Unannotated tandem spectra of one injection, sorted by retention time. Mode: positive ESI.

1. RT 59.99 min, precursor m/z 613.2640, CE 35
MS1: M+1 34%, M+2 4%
productMz = np.array([285.1598, 311.2496, 312.1621, 325.2375, 337.3096, 430.3064, 448.2548, 449.2667, 450.2787, 460.2843, 476.2689, 477.1907, 478.3710, 490.2592, 567.3488, 569.4420, 577.4047, 585.2654, 595.3025])
RelativeIntensity = np.array([4, 6, 3, 2, 3, 10, 100, 33, 9, 66, 39, 40, 9, 45, 9, 4, 3, 7, 74])

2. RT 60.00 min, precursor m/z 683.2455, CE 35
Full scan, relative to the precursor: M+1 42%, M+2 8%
productMz = np.array([651.3029, 652.3383])
RelativeIntensity = np.array([100, 69])

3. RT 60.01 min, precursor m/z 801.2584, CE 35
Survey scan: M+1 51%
productMz = np.array([271.0511, 301.1560, 403.3168, 415.0156, 415.7404, 421.3408, 520.8123, 534.2408, 553.0883, 594.2677, 651.2702, 653.4429, 657.8044, 663.0939, 667.7536, 668.6999, 669.3875, 705.1128, 713.4590, 714.7031, 715.6418, 739.8937, 741.4482, 755.9520, 756.8869, 769.3974, 782.7339, 783.5056])
RelativeIntensity = np.array([42, 31, 29, 6, 9, 47, 6, 6, 7, 10, 8, 11, 6, 7, 8, 14, 6, 7, 6, 7, 6, 9, 8, 7, 10, 8, 51, 100])

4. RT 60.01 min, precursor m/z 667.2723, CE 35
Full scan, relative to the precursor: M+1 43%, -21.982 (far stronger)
productMz = np.array([635.3831, 636.4343])
RelativeIntensity = np.array([100, 93])

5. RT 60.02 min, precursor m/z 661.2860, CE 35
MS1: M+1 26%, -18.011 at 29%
productMz = np.array([312.1606, 326.3122, 358.1821, 430.1823, 456.4209, 487.4381, 500.3699, 523.2768, 537.0262, 539.3871, 540.3259, 541.2292, 554.3174, 556.0920, 570.6486, 585.6003, 602.4671, 612.6247, 618.3804, 619.7982, 626.4280, 629.3616, 630.4559, 638.5777, 639.7416, 643.4787, 644.3934, 652.5679])
RelativeIntensity = np.array([9, 14, 16, 13, 15, 15, 17, 10, 13, 16, 49, 21, 15, 25, 15, 14, 14, 73, 23, 26, 30, 22, 100, 25, 13, 40, 84, 27])

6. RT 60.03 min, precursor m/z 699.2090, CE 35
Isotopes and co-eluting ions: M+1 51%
productMz = np.array([534.2661, 543.5169, 544.2382, 545.3181, 546.3348, 574.3915, 575.2389, 576.2245, 577.0904, 666.3198, 667.2759, 671.2007, 681.3273])
RelativeIntensity = np.array([5, 5, 12, 4, 6, 4, 13, 52, 10, 26, 100, 4, 4])

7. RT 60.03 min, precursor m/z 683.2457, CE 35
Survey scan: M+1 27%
productMz = np.array([651.3271, 652.3180])
RelativeIntensity = np.array([100, 57])

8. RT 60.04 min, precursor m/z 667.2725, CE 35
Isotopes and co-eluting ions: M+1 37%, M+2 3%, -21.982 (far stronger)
productMz = np.array([635.3541, 636.3666])
RelativeIntensity = np.array([89, 100])

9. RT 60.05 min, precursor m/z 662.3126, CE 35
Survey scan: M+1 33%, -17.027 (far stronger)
productMz = np.array([289.0842, 326.3201, 340.2226, 374.3529, 476.5114, 477.3764, 496.3224, 501.1627, 506.4257, 511.0773, 539.0678, 540.2967, 557.5406, 558.6926, 560.0251, 572.3367, 591.1129, 600.3990, 602.1438, 608.2607, 615.9177, 618.3384, 619.3816, 629.4883, 630.3098, 644.4726, 645.7029, 650.4205])
RelativeIntensity = np.array([12, 5, 5, 5, 10, 12, 10, 8, 8, 18, 100, 48, 5, 5, 6, 5, 10, 13, 12, 10, 27, 7, 8, 35, 40, 53, 10, 5])

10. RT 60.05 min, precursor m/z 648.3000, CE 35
productMz = np.array([492.2875, 523.3085, 524.2834, 597.4319, 615.2835, 616.3018])
RelativeIntensity = np.array([3, 2, 6, 2, 100, 18])

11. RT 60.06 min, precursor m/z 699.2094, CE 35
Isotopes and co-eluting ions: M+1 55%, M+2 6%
productMz = np.array([534.2576, 543.4349, 544.2628, 545.3185, 546.3072, 574.4595, 575.1617, 576.1686, 577.2861, 639.2322, 666.2007, 667.2563, 671.3034, 681.2595])
RelativeIntensity = np.array([5, 8, 15, 4, 5, 11, 16, 69, 9, 2, 36, 100, 4, 2])

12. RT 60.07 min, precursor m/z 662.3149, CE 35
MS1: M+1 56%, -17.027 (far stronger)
productMz = np.array([373.4391, 445.1813, 464.4044, 468.5225, 475.9661, 495.2664, 496.1519, 497.0681, 498.4712, 507.2131, 508.3475, 509.1382, 533.3088, 538.1345, 539.2558, 540.1660, 541.2880, 546.4975, 586.3562, 612.2894, 618.3804, 629.4706, 630.3178, 631.0060, 643.7092, 644.4133, 645.4990, 653.6552])
RelativeIntensity = np.array([5, 4, 5, 4, 3, 6, 4, 9, 3, 7, 5, 9, 4, 5, 41, 9, 4, 3, 4, 27, 4, 22, 100, 5, 14, 23, 4, 4])

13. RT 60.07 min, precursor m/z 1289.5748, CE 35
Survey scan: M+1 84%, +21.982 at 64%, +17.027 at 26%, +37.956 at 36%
productMz = np.array([832.3865, 1014.2443, 1117.3893, 1225.5232, 1257.8613, 1270.8125, 1271.7927, 1282.0300])
RelativeIntensity = np.array([14, 44, 17, 26, 100, 12, 52, 16])

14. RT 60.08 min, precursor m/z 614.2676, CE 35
productMz = np.array([285.1373, 311.1793, 312.1750, 325.2285, 337.1851, 430.2568, 431.3389, 443.3818, 448.2333, 449.2661, 450.3013, 451.3682, 460.2365, 461.3757, 475.6709, 476.4825, 477.2479, 478.2115, 479.2703, 490.2546, 491.2452, 567.3172, 568.4095, 578.3543, 585.3412, 586.3692, 595.3552, 596.3572])
RelativeIntensity = np.array([5, 5, 5, 2, 3, 6, 5, 3, 100, 91, 27, 4, 53, 43, 2, 36, 49, 34, 5, 26, 22, 5, 8, 2, 4, 4, 45, 56])

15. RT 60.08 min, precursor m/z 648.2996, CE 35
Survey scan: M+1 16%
productMz = np.array([492.2773, 524.3431, 597.3829, 613.3009, 615.2515, 616.3393])
RelativeIntensity = np.array([3, 6, 3, 3, 100, 22])

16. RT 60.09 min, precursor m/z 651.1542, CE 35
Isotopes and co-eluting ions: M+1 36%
productMz = np.array([271.0840, 433.1502, 475.2089, 519.1582, 565.1713, 607.1713, 618.3104])
RelativeIntensity = np.array([100, 6, 3, 60, 5, 2, 3])

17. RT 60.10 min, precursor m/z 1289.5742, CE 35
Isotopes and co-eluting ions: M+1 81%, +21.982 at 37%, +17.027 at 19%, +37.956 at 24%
productMz = np.array([943.6849, 1101.5588, 1138.4158, 1213.3726, 1222.9558, 1286.1975])
RelativeIntensity = np.array([60, 63, 30, 75, 80, 100])

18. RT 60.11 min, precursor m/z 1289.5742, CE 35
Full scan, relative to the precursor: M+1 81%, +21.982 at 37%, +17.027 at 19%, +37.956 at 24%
productMz = np.array([645.0035, 901.3019, 918.5093, 1135.8783, 1192.7471, 1261.9846])
RelativeIntensity = np.array([28, 96, 33, 93, 100, 18])

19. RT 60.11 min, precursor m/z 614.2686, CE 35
productMz = np.array([285.2059, 311.1568, 312.1604, 337.2372, 430.2343, 431.3428, 448.2256, 449.2638, 450.2944, 451.2377, 460.3032, 461.2467, 476.2664, 477.2329, 478.2090, 479.2236, 490.2271, 491.2556, 567.3706, 568.2892, 570.4269, 571.4576, 577.3983, 585.3160, 586.2716, 595.3186, 596.3386])
RelativeIntensity = np.array([4, 6, 4, 3, 7, 5, 100, 86, 26, 8, 55, 43, 39, 64, 35, 4, 28, 23, 6, 9, 2, 2, 2, 6, 3, 49, 58])

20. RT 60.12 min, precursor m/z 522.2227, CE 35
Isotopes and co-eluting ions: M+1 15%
productMz = np.array([204.0649, 337.1586, 357.2892, 369.1574, 373.1707, 490.2650, 504.3018])
RelativeIntensity = np.array([4, 17, 6, 13, 3, 100, 3])

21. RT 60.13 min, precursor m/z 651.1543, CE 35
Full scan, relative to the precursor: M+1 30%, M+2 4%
productMz = np.array([271.1080, 403.2311, 433.0570, 475.1502, 519.1619, 565.1982, 607.3564, 618.3430])
RelativeIntensity = np.array([100, 2, 6, 3, 58, 5, 2, 2])

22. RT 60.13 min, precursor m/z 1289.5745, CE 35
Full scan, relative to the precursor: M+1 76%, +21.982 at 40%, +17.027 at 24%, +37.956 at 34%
productMz = np.array([407.0346, 571.4123, 941.5189, 1034.7421, 1271.9822])
RelativeIntensity = np.array([27, 37, 82, 48, 100])

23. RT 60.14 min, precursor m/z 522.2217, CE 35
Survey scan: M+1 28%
productMz = np.array([204.0684, 337.2247, 357.1484, 369.1881, 373.0778, 462.3738, 490.2397, 494.2224, 504.2859])
RelativeIntensity = np.array([4, 19, 6, 14, 3, 2, 100, 2, 3])

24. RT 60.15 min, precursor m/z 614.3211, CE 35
productMz = np.array([285.2053, 311.1412, 312.1398, 337.1675, 338.2408, 430.2898, 431.2091, 442.2125, 448.2444, 449.2739, 450.3006, 451.3304, 460.2750, 461.3635, 476.4535, 477.2645, 478.1862, 479.4061, 490.2681, 491.2652, 567.3632, 568.3868, 572.4464, 586.4146, 595.3221, 596.4152])
RelativeIntensity = np.array([3, 6, 5, 3, 3, 6, 5, 2, 73, 100, 23, 10, 43, 48, 31, 54, 40, 5, 19, 25, 3, 11, 2, 6, 21, 74])

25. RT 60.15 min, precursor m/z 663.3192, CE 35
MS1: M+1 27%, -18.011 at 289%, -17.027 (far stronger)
productMz = np.array([271.1604, 305.1798, 389.3980, 466.2360, 479.5587, 496.0531, 507.3619, 510.2023, 512.4182, 524.5403, 533.1642, 534.4449, 538.1674, 539.5779, 540.3339, 541.2785, 542.1972, 584.1168, 587.2393, 588.8259, 603.2383, 613.3629, 619.5853, 629.3667, 631.1669, 633.3046, 644.8644, 645.5519])
RelativeIntensity = np.array([7, 5, 8, 6, 5, 5, 5, 6, 6, 5, 22, 11, 11, 35, 23, 6, 7, 7, 9, 5, 5, 10, 7, 6, 100, 5, 18, 35])

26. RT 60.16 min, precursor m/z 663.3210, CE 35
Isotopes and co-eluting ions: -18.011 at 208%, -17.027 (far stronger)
productMz = np.array([387.4349, 486.5524, 495.7668, 497.2757, 498.1244, 508.0444, 510.5260, 525.2902, 533.2817, 534.2568, 538.1634, 539.0270, 540.2888, 541.1993, 557.2721, 571.5590, 587.6300, 601.4933, 613.2721, 615.3387, 619.4504, 629.6896, 630.6063, 631.4446, 635.6370, 644.7643, 645.4831, 654.6571])
RelativeIntensity = np.array([8, 7, 12, 17, 9, 12, 9, 7, 27, 30, 7, 24, 49, 15, 7, 8, 7, 8, 33, 7, 9, 15, 38, 100, 11, 49, 51, 9])

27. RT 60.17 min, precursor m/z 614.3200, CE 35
productMz = np.array([285.1847, 311.1440, 312.1516, 313.2065, 337.2328, 430.3206, 431.3565, 442.3392, 448.2407, 449.2626, 450.3148, 451.2842, 460.2651, 461.3002, 476.3945, 477.2714, 478.2145, 479.3336, 490.2905, 491.3879, 567.2838, 568.4567, 570.4324, 578.4440, 585.3860, 586.3912, 595.3657, 596.3559])
RelativeIntensity = np.array([3, 6, 5, 3, 3, 5, 6, 2, 86, 100, 32, 8, 47, 47, 33, 59, 46, 7, 24, 28, 6, 8, 2, 2, 4, 5, 37, 66])

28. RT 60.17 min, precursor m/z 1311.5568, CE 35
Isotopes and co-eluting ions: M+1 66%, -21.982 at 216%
productMz = np.array([523.2385, 548.4679, 603.1257, 795.3817, 922.9672, 991.2463, 1027.9326, 1065.4570, 1279.5703, 1292.2969])
RelativeIntensity = np.array([15, 70, 48, 91, 55, 49, 30, 68, 100, 41])

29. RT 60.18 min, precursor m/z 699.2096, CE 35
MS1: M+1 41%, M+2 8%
productMz = np.array([534.3238, 544.1599, 545.2250, 546.1694, 575.5712, 576.2687, 577.2568, 578.1539, 639.3812, 667.1883, 668.3470, 671.1721, 672.1199, 681.3709])
RelativeIntensity = np.array([9, 8, 4, 8, 5, 35, 16, 2, 2, 100, 31, 3, 2, 3])

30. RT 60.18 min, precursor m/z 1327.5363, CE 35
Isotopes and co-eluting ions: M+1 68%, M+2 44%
productMz = np.array([677.6512, 982.9788, 1142.0825, 1263.5657, 1295.6133])
RelativeIntensity = np.array([70, 32, 87, 39, 100])

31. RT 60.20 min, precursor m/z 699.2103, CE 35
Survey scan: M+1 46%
productMz = np.array([534.2726, 544.2783, 545.2537, 546.2874, 547.2343, 576.1867, 577.1998, 578.2217, 655.5626, 667.2609, 668.3076, 671.4627, 681.4459])
RelativeIntensity = np.array([6, 5, 6, 9, 2, 43, 23, 9, 2, 100, 54, 3, 5])

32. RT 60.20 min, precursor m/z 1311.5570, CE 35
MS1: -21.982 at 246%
productMz = np.array([446.3159, 482.2714, 559.9471, 620.1147, 857.6129, 1165.2667, 1218.6685, 1279.7240])
RelativeIntensity = np.array([71, 94, 27, 26, 59, 19, 100, 80])

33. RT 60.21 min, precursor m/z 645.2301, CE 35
productMz = np.array([299.1550, 448.2384, 490.2706, 522.2466, 595.2894, 613.2791])
RelativeIntensity = np.array([2, 3, 5, 7, 3, 100])

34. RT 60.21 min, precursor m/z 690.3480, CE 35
productMz = np.array([255.2601, 270.1509, 271.1779, 276.0765, 313.3054, 321.1921, 323.3958, 398.3428, 420.2798, 442.4597, 474.5068, 511.3761, 519.5713, 527.5656, 528.5572, 540.2805, 566.1639, 567.2862, 568.1335, 633.3088, 636.7846, 638.6776, 646.3367, 647.3201, 658.3486, 670.1318, 672.0733, 673.2028])
RelativeIntensity = np.array([32, 60, 49, 13, 35, 19, 20, 33, 40, 35, 11, 24, 14, 28, 9, 17, 10, 15, 64, 28, 32, 63, 9, 30, 49, 100, 32, 53])

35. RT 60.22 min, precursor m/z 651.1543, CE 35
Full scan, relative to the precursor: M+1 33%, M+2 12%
productMz = np.array([271.0685, 272.0564, 403.1411, 433.1072, 475.1949, 519.1526, 520.1631, 565.1148, 607.1880, 633.2359])
RelativeIntensity = np.array([100, 14, 2, 5, 4, 68, 13, 6, 2, 2])

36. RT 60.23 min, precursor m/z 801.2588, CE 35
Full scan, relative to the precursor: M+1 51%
productMz = np.array([286.1608, 301.1590, 302.1846, 403.2895, 519.4351, 528.2551, 547.4607, 557.6655, 564.2071, 584.4769, 600.3519, 624.4876, 631.5818, 640.3439, 649.9156, 651.1853, 652.1622, 653.2955, 670.1873, 702.3826, 704.3186, 758.5718, 770.1390, 770.7692, 779.4975, 783.2449, 784.3609, 792.7420])
RelativeIntensity = np.array([10, 100, 49, 14, 5, 7, 7, 6, 8, 5, 6, 8, 7, 7, 12, 12, 20, 6, 12, 5, 5, 7, 12, 7, 11, 38, 43, 9])

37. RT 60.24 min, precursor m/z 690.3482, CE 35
productMz = np.array([270.2052, 285.2586, 371.9011, 375.0823, 402.1342, 437.2896, 456.9706, 496.0172, 542.4918, 547.6097, 558.0031, 574.2363, 582.9941, 626.6639, 638.1998, 640.3801, 645.5887, 647.6043, 654.3345, 658.3298, 669.4637, 670.2396, 673.3286])
RelativeIntensity = np.array([19, 3, 6, 6, 8, 19, 5, 10, 6, 6, 37, 11, 20, 10, 22, 4, 4, 16, 17, 7, 10, 100, 9])

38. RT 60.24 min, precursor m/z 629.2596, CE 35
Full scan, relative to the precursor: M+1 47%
productMz = np.array([299.2620, 584.6772, 585.3298, 610.6858, 611.4181])
RelativeIntensity = np.array([6, 7, 100, 12, 46])

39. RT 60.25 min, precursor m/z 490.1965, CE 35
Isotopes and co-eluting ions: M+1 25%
productMz = np.array([293.1966, 321.1971, 325.2476, 327.1551, 337.1331, 341.2044, 418.3628, 428.3468, 430.3522, 444.3302, 446.4151, 462.2475, 471.4720, 472.3220])
RelativeIntensity = np.array([3, 3, 9, 2, 100, 3, 4, 2, 2, 4, 28, 21, 3, 30])

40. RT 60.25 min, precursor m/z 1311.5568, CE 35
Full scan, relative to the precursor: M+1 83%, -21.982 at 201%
productMz = np.array([424.4282, 513.7239, 591.6777, 667.2682, 710.2886, 1042.6056, 1064.7673, 1072.5074, 1229.9725, 1235.4783, 1280.5756, 1283.5601])
RelativeIntensity = np.array([4, 3, 6, 100, 5, 4, 3, 3, 11, 4, 7, 11])

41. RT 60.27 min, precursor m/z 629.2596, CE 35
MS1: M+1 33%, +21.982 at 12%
productMz = np.array([299.2143, 432.4149, 585.3282, 611.2209])
RelativeIntensity = np.array([7, 2, 100, 46])

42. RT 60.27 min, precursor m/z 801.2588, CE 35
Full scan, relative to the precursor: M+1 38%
productMz = np.array([271.2612, 286.2087, 287.2822, 301.0868, 302.1744, 403.3047, 508.1434, 608.4887, 622.8954, 624.3514, 633.9852, 636.4454, 640.4404, 641.5569, 645.7182, 651.3325, 652.2304, 669.7675, 670.3843, 702.1213, 742.3404, 755.3653, 756.2766, 766.3718, 770.3118, 780.4669, 783.6714, 784.4199])
RelativeIntensity = np.array([6, 7, 7, 100, 30, 4, 5, 3, 5, 4, 7, 6, 5, 3, 4, 5, 4, 4, 6, 4, 3, 4, 4, 5, 6, 8, 27, 33])

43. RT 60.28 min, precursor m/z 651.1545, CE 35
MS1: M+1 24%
productMz = np.array([271.1152, 272.0990, 403.2797, 433.0570, 475.1424, 519.1545, 520.1169, 565.1339, 633.2107])
RelativeIntensity = np.array([100, 13, 3, 5, 4, 66, 15, 7, 2])

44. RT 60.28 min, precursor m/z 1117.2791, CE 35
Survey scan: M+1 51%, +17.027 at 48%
productMz = np.array([498.8837, 500.5382, 520.4675, 591.3315, 599.3231, 612.0751, 617.2189, 643.4696, 648.9842, 691.1019, 705.1562, 738.6901, 749.8081, 773.1837, 907.8964, 935.9812, 937.0946, 954.5618, 969.6587, 987.3513, 992.9214, 1018.5533, 1019.2931, 1043.2107, 1054.2118, 1069.8821, 1080.5283, 1098.6726])
RelativeIntensity = np.array([17, 13, 21, 21, 10, 8, 7, 9, 56, 17, 70, 15, 11, 12, 9, 24, 10, 20, 18, 8, 8, 100, 25, 7, 11, 17, 20, 37])

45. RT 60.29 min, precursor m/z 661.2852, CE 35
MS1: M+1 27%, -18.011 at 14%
productMz = np.array([271.0546, 274.2837, 315.2415, 325.3044, 331.1152, 381.1791, 387.2906, 389.3367, 396.3280, 402.2842, 413.1840, 458.1628, 496.3007, 497.3549, 508.4646, 509.4562, 515.2467, 525.4056, 533.2876, 538.2021, 539.4468, 540.4582, 586.8264, 587.4861, 629.2067, 630.2361, 643.3362, 644.4853])
RelativeIntensity = np.array([3, 3, 3, 7, 9, 2, 22, 5, 2, 3, 6, 7, 4, 4, 6, 5, 13, 3, 100, 3, 3, 3, 8, 35, 12, 20, 10, 22])

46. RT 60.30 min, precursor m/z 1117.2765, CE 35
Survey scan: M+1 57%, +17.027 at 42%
productMz = np.array([503.1236, 526.1628, 535.2773, 552.0844, 561.4280, 597.2301, 649.1556, 682.4972, 690.8425, 696.8992, 705.1300, 706.3263, 718.1608, 754.5287, 810.5341, 819.8453, 856.2072, 954.5845, 969.8149, 970.5663, 993.7970, 995.6650, 1018.8243, 1054.2500, 1062.4851, 1085.2870, 1094.4067, 1098.5696])
RelativeIntensity = np.array([14, 15, 21, 18, 12, 11, 45, 35, 24, 18, 76, 21, 15, 14, 11, 13, 12, 18, 13, 11, 31, 12, 100, 18, 28, 12, 11, 39])

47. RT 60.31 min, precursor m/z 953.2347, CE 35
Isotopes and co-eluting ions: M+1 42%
productMz = np.array([395.1735, 462.9584, 467.2729, 520.2911, 531.2596, 549.2583, 553.5382, 559.3906, 589.7380, 614.4830, 631.2506, 645.2680, 669.3510, 680.3213, 702.4821, 781.8578, 787.9814, 791.5922, 801.2457, 817.5746, 867.0175, 876.1476, 895.9953, 916.6297, 917.4451, 933.1741, 934.2969, 935.2187])
RelativeIntensity = np.array([64, 30, 36, 33, 23, 38, 38, 25, 61, 21, 35, 95, 34, 21, 22, 32, 33, 46, 100, 44, 59, 23, 80, 43, 31, 22, 35, 65])

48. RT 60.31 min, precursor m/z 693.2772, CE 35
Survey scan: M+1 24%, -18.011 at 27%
productMz = np.array([298.9149, 333.1627, 361.1910, 389.0617, 465.2443, 467.7098, 499.2216, 512.3768, 521.3928, 525.7352, 528.3130, 535.3812, 558.3757, 561.2311, 570.5647, 586.2988, 619.5927, 622.5323, 633.1769, 643.4365, 649.4024, 656.5641, 657.4892, 658.8051, 661.0053, 672.5311, 673.3846, 675.3706])
RelativeIntensity = np.array([17, 15, 12, 14, 15, 10, 23, 34, 15, 15, 17, 18, 42, 25, 13, 12, 26, 12, 18, 16, 11, 24, 21, 13, 100, 13, 11, 44])

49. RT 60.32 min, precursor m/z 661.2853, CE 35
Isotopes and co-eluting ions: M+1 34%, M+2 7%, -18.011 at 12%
productMz = np.array([223.0408, 257.2365, 271.0555, 274.0789, 305.1526, 314.9025, 327.3201, 331.1138, 374.1220, 387.1321, 389.2584, 402.2500, 430.2474, 435.3431, 458.2333, 496.0695, 497.2490, 515.3181, 533.2953, 539.1698, 562.4104, 585.8849, 587.4545, 629.2673, 630.2629, 643.3337, 644.3508, 645.4232])
RelativeIntensity = np.array([3, 2, 3, 4, 4, 3, 2, 6, 3, 13, 3, 3, 3, 2, 5, 4, 3, 13, 100, 3, 6, 2, 36, 15, 20, 7, 18, 2])

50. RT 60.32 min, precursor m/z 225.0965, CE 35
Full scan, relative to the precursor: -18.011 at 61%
productMz = np.array([100.0746, 105.0683, 109.0941, 123.0290, 137.0529, 147.0743, 151.1090, 155.0061, 161.1295, 163.0166, 165.1057, 169.1626, 178.0164, 179.0950, 180.9724, 182.0173, 183.0355, 183.9986, 189.0386, 196.1053, 197.2195, 201.8780, 207.0256, 208.1204, 209.0285, 211.0840])
RelativeIntensity = np.array([4, 3, 3, 2, 3, 4, 4, 4, 4, 5, 7, 4, 3, 8, 3, 2, 13, 30, 18, 5, 11, 4, 100, 6, 16, 3])

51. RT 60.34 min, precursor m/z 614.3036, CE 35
productMz = np.array([285.2298, 311.1464, 312.1559, 337.2847, 430.3027, 431.2769, 448.2530, 449.2385, 450.2906, 451.3749, 460.2233, 461.2939, 476.4025, 477.2370, 478.1893, 479.2253, 490.2581, 491.3052, 567.2241, 568.3176, 569.3644, 570.6044, 571.5245, 585.3373, 586.3166, 595.3507, 596.3562])
RelativeIntensity = np.array([2, 3, 3, 3, 5, 4, 100, 58, 22, 3, 58, 26, 41, 51, 30, 2, 31, 17, 10, 6, 4, 5, 4, 8, 4, 55, 44])

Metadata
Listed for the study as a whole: Petroselinum crispum, blank sample
Mass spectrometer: LTQ-FT (Thermo Fisher Scientific)
Run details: organism: Petroselinum crispum; cultivar: Paramount; treatment: cultivation shelf grown; tissue: shoot
Project: LC-MS analysis of parsley
Accession: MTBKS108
